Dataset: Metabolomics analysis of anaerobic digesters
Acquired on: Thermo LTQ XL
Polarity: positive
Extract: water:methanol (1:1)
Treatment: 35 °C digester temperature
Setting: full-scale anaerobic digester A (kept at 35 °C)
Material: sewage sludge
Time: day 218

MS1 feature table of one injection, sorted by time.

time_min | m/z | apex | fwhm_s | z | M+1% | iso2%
9.47 | 423.162 | 1.3e4 | 21 | - | - | -
9.47 | 151.096 | 9.1e3 | 25 | - | - | -
9.47 | 220.075 | 8.7e3 | 7 | - | - | -
9.49 | 315.031 | 8.2e3 | 14 | - | - | -
9.49 | 378.321 | 7.9e3 | 17 | - | - | -
9.49 | 182.031 | 7.8e3 | 5 | - | - | -
9.50 | 165.109 | 9.9e4 | 9 | - | - | -
9.50 | 180.978 | 4.1e4 | 65 | - | - | -
9.50 | 105.042 | 1.5e4 | 11 | - | - | -
9.50 | 223.074 | 1.3e4 | 27 | - | - | -
9.50 | 334.073 | 8.5e3 | 19 | - | - | -
9.50 | 229.154 | 8.4e3 | 13 | - | - | -
9.50 | 320.181 | 7.7e3 | 18 | - | - | -
9.52 | 219.017 | 8.2e4 | 54 | - | - | -
9.52 | 219.133 | 5.9e4 | 18 | - | - | -
9.52 | 326.066 | 3.9e4 | 25 | - | - | -
9.52 | 286.106 | 3.5e4 | 34 | - | - | -
9.52 | 104.992 | 3.0e4 | 33 | - | - | -
9.52 | 286.122 | 2.4e4 | 18 | - | - | -
9.52 | 324.076 | 7.7e3 | 8 | - | - | -
9.53 | 136.940 | 2.6e5 | 51 | - | - | -
9.53 | 192.141 | 7.9e4 | 59 | - | - | -
9.53 | 218.033 | 4.0e4 | 58 | - | - | -
9.53 | 286.108 | 3.0e4 | 7 | - | - | -
9.53 | 268.103 | 2.6e4 | 18 | - | - | -
9.53 | 297.991 | 2.1e4 | 18 | - | - | -
9.53 | 274.176 | 1.2e4 | 21 | - | - | -
9.53 | 338.967 | 9.6e3 | 47 | - | - | -
9.53 | 262.981 | 9.6e3 | 36 | - | - | -
9.55 | 237.979 | 1.1e4 | 20 | - | - | -
9.56 | 74.096 | 1.4e5 | 32 | - | - | -
9.56 | 158.996 | 8.4e4 | 64 | - | - | -
9.56 | 117.113 | 2.1e4 | 7 | - | - | -
9.56 | 398.001 | 1.2e4 | 30 | - | - | -
9.56 | 122.964 | 1.2e4 | 32 | - | - | -
9.58 | 158.012 | 2.9e4 | 63 | - | - | -
9.58 | 204.141 | 2.1e4 | 18 | - | - | -
9.58 | 183.047 | 1.3e4 | 4 | - | - | -
9.58 | 284.085 | 8.4e3 | 12 | - | - | -
9.59 | 435.250 | 2.0e4 | 34 | - | - | -
9.59 | 124.095 | 1.1e4 | 38 | - | - | -
9.59 | 511.213 | 9.6e3 | 7 | - | - | -
9.62 | 196.952 | 1.0e5 | 55 | - | - | -
9.62 | 325.073 | 6.3e4 | 23 | - | - | -
9.62 | 145.108 | 6.1e4 | 4 | - | - | -
9.62 | 256.973 | 2.4e4 | 39 | - | - | -
9.62 | 364.284 | 1.6e4 | 12 | - | - | -
9.62 | 430.302 | 1.0e4 | 15 | - | - | -
9.62 | 150.094 | 9.0e3 | 21 | - | - | -
9.62 | 270.094 | 8.4e3 | 11 | - | - | -
9.64 | 203.139 | 9.3e4 | 11 | - | - | -
9.64 | 138.938 | 2.6e4 | 36 | - | - | -
9.64 | 286.098 | 1.2e4 | 17 | - | - | -
9.64 | 172.152 | 1.0e4 | 12 | - | - | -
9.64 | 411.321 | 9.7e3 | 17 | - | - | -
9.64 | 79.991 | 7.8e3 | 11 | - | - | -
9.65 | 290.170 | 1.1e4 | 25 | - | - | -
9.67 | 60.044 | 3.6e5 | 5 | 1 | 1 | -
9.67 | 118.086 | 2.5e5 | 5 | - | - | -
9.67 | 178.125 | 3.7e4 | 45 | - | - | -
9.67 | 207.159 | 8.6e3 | 24 | - | - | -
9.68 | 322.073 | 7.0e4 | 19 | 1 | 8 | 13
9.68 | 334.053 | 2.0e4 | 18 | - | - | -
9.68 | 382.028 | 1.2e4 | 24 | - | - | -
9.68 | 198.950 | 1.1e4 | 13 | - | - | -
9.70 | 165.109 | 1.2e5 | 12 | 1 | 6 | -
9.70 | 286.125 | 1.6e4 | 17 | - | - | -
9.70 | 266.157 | 8.1e3 | 9 | - | - | -
9.71 | 212.086 | 2.3e4 | 49 | - | - | -
9.71 | 286.100 | 1.6e4 | 7 | - | - | -
9.71 | 267.172 | 8.0e3 | 16 | - | - | -
9.73 | 332.058 | 2.9e5 | 17 | - | - | -
9.73 | 164.106 | 3.6e4 | 14 | - | - | -
9.73 | 316.985 | 1.9e4 | 39 | - | - | -
9.73 | 83.060 | 8.2e3 | 15 | - | - | -
9.74 | 326.068 | 3.9e4 | 20 | - | - | -
9.74 | 343.003 | 2.0e4 | 18 | - | - | -
9.74 | 72.080 | 1.7e4 | 19 | - | - | -
9.74 | 419.276 | 1.2e4 | 46 | - | - | -
9.74 | 304.186 | 1.0e4 | 9 | - | - | -
9.76 | 316.063 | 3.9e4 | 16 | - | - | -
9.76 | 349.084 | 3.4e4 | 17 | - | - | -
9.76 | 309.095 | 1.9e4 | 7 | - | - | -
9.76 | 193.144 | 9.3e3 | 5 | - | - | -
9.77 | 60.044 | 3.3e5 | 4 | - | - | -
9.77 | 309.099 | 2.3e4 | 35 | - | - | -
9.77 | 391.284 | 1.1e4 | 6 | - | - | -
9.77 | 269.099 | 9.2e3 | 17 | - | - | -
9.77 | 346.051 | 8.1e3 | 11 | - | - | -
9.79 | 88.075 | 1.2e5 | 69 | 1 | 5 | -
9.79 | 305.047 | 9.1e4 | 20 | - | - | -
9.79 | 299.036 | 1.2e4 | 14 | - | - | -
9.80 | 120.966 | 1.2e5 | 55 | - | - | -
9.80 | 81.987 | 4.1e4 | 35 | - | - | -
9.80 | 370.014 | 2.8e4 | 17 | - | - | -
9.80 | 333.061 | 2.0e4 | 16 | - | - | -
9.80 | 354.040 | 1.7e4 | 15 | - | - | -
9.80 | 96.921 | 1.0e4 | 20 | - | - | -
9.82 | 479.276 | 2.8e4 | 20 | - | - | -
9.82 | 288.117 | 2.7e4 | 22 | - | - | -
9.82 | 310.092 | 1.5e4 | 36 | - | - | -
9.83 | 593.201 | 1.3e4 | 30 | - | - | -
9.83 | 524.304 | 9.7e3 | 6 | - | - | -
9.83 | 307.042 | 8.3e3 | 22 | - | - | -
9.85 | 260.044 | 1.8e4 | 51 | - | - | -
9.85 | 205.118 | 1.5e4 | 11 | - | - | -
9.85 | 246.144 | 1.3e4 | 8 | - | - | -
9.86 | 156.042 | 1.5e4 | 8 | - | - | -
9.86 | 146.094 | 1.3e4 | 75 | - | - | -
9.86 | 98.975 | 1.0e4 | 19 | - | - | -
9.88 | 60.044 | 3.7e5 | 12 | - | - | -
9.88 | 308.095 | 2.6e5 | 36 | - | - | -
9.88 | 224.070 | 3.6e4 | 16 | - | - | -
9.88 | 260.160 | 2.9e4 | 19 | - | - | -
9.88 | 247.057 | 2.7e4 | 10 | - | - | -
9.88 | 105.042 | 1.7e4 | 6 | - | - | -
9.88 | 214.083 | 1.1e4 | 39 | - | - | -
9.89 | 123.091 | 1.9e5 | 9 | - | - | -
9.91 | 306.263 | 1.3e4 | 14 | - | - | -
9.91 | 286.095 | 1.1e4 | 9 | - | - | -
9.91 | 104.107 | 9.3e3 | 13 | - | - | -
9.92 | 165.109 | 2.4e5 | 12 | 1 | 6 | -
9.92 | 263.178 | 6.8e4 | 4 | - | - | -
9.92 | 281.189 | 5.3e4 | 4 | - | - | -
9.92 | 197.059 | 3.4e4 | 9 | - | - | -
9.92 | 609.174 | 2.1e4 | 4 | - | - | -
9.94 | 165.113 | 3.6e5 | 7 | - | - | -
9.94 | 449.216 | 6.8e4 | 4 | - | - | -
9.94 | 146.099 | 9.1e3 | 8 | - | - | -
9.94 | 162.112 | 7.7e3 | 4 | - | - | -
9.95 | 343.019 | 2.4e4 | 5 | - | - | -
9.95 | 342.027 | 2.4e4 | 4 | - | - | -
9.95 | 59.061 | 1.2e4 | 13 | - | - | -
9.95 | 144.101 | 1.1e4 | 9 | - | - | -
9.97 | 414.320 | 2.6e4 | 27 | - | - | -
9.97 | 330.151 | 2.4e4 | 5 | - | - | -
9.97 | 146.094 | 2.4e4 | 7 | - | - | -
9.97 | 546.399 | 1.7e4 | 16 | - | - | -
9.97 | 150.094 | 9.4e3 | 5 | - | - | -
9.98 | 502.372 | 2.7e4 | 25 | - | - | -
9.98 | 286.129 | 1.2e4 | 16 | - | - | -
10.00 | 370.295 | 2.1e4 | 21 | - | - | -
10.00 | 269.098 | 1.3e4 | 19 | - | - | -
10.00 | 378.321 | 9.4e3 | 12 | - | - | -
10.00 | 87.055 | 7.8e3 | 8 | - | - | -
10.01 | 286.120 | 4.9e4 | 23 | - | - | -
10.01 | 286.107 | 3.5e4 | 30 | - | - | -
10.01 | 630.669 | 2.4e4 | 8 | - | - | -
10.01 | 362.105 | 2.0e4 | 11 | - | - | -
10.01 | 269.101 | 1.8e4 | 8 | - | - | -
10.01 | 82.096 | 1.2e4 | 6 | - | - | -
10.01 | 304.295 | 1.1e4 | 8 | - | - | -
10.01 | 571.167 | 9.0e3 | 7 | - | - | -
10.02 | 605.127 | 3.2e5 | 10 | 1 | 16 | 18
10.02 | 307.059 | 2.9e4 | 12 | - | - | -
10.02 | 286.103 | 2.6e4 | 26 | - | - | -
10.02 | 324.086 | 1.2e4 | 4 | - | - | -
10.04 | 303.081 | 7.8e4 | 11 | - | - | -
10.04 | 303.143 | 3.7e4 | 14 | - | - | -
10.04 | 303.221 | 3.4e4 | 16 | - | - | -
10.04 | 303.102 | 2.6e4 | 11 | - | - | -
10.04 | 613.639 | 1.4e4 | 13 | 2 | 76 | -
10.04 | 288.121 | 9.6e3 | 7 | - | - | -
10.05 | 303.033 | 2.2e4 | 8 | - | - | -
10.05 | 119.089 | 2.1e4 | 27 | - | - | -
10.05 | 361.120 | 2.0e4 | 19 | - | - | -
10.07 | 303.097 | 2.1e4 | 9 | - | - | -
10.07 | 279.159 | 2.0e4 | 16 | - | - | -
10.08 | 268.103 | 8.3e4 | 28 | - | - | -
10.10 | 303.084 | 7.1e4 | 12 | - | - | -
10.10 | 320.112 | 3.3e4 | 5 | - | - | -
10.10 | 320.079 | 2.5e4 | 13 | - | - | -
10.10 | 286.128 | 2.1e4 | 21 | - | - | -
10.10 | 643.084 | 2.1e4 | 29 | - | - | -
10.10 | 286.183 | 8.6e3 | 10 | - | - | -
10.10 | 81.987 | 8.5e3 | 9 | - | - | -
10.11 | 305.076 | 1.8e4 | 15 | - | - | -
10.11 | 195.122 | 1.0e4 | 14 | - | - | -
10.11 | 260.160 | 1.0e4 | 12 | - | - | -
10.13 | 195.053 | 8.4e3 | 7 | - | - | -
10.14 | 268.096 | 2.9e4 | 6 | - | - | -
10.14 | 458.347 | 2.8e4 | 21 | - | - | -
10.14 | 303.100 | 1.6e4 | 14 | - | - | -
10.16 | 189.123 | 5.8e4 | 10 | - | - | -
10.16 | 325.071 | 2.1e4 | 5 | - | - | -
10.16 | 274.274 | 1.7e4 | 16 | - | - | -
10.16 | 289.112 | 1.5e4 | 36 | - | - | -
10.16 | 246.145 | 1.3e4 | 20 | - | - | -
10.17 | 60.044 | 3.3e5 | 12 | - | - | -
10.17 | 229.154 | 2.3e4 | 16 | - | - | -
10.17 | 343.018 | 2.0e4 | 21 | - | - | -
10.17 | 242.087 | 1.9e4 | 29 | - | - | -
10.17 | 627.110 | 1.1e4 | 9 | - | - | -
10.17 | 151.096 | 1.0e4 | 30 | - | - | -
10.17 | 166.116 | 1.0e4 | 9 | - | - | -
10.19 | 289.113 | 2.0e4 | 9 | - | - | -
10.19 | 269.105 | 1.1e4 | 12 | - | - | -
10.19 | 435.249 | 8.3e3 | 6 | - | - | -
10.20 | 364.091 | 1.9e4 | 52 | - | - | -
10.22 | 144.101 | 8.9e3 | 11 | - | - | -
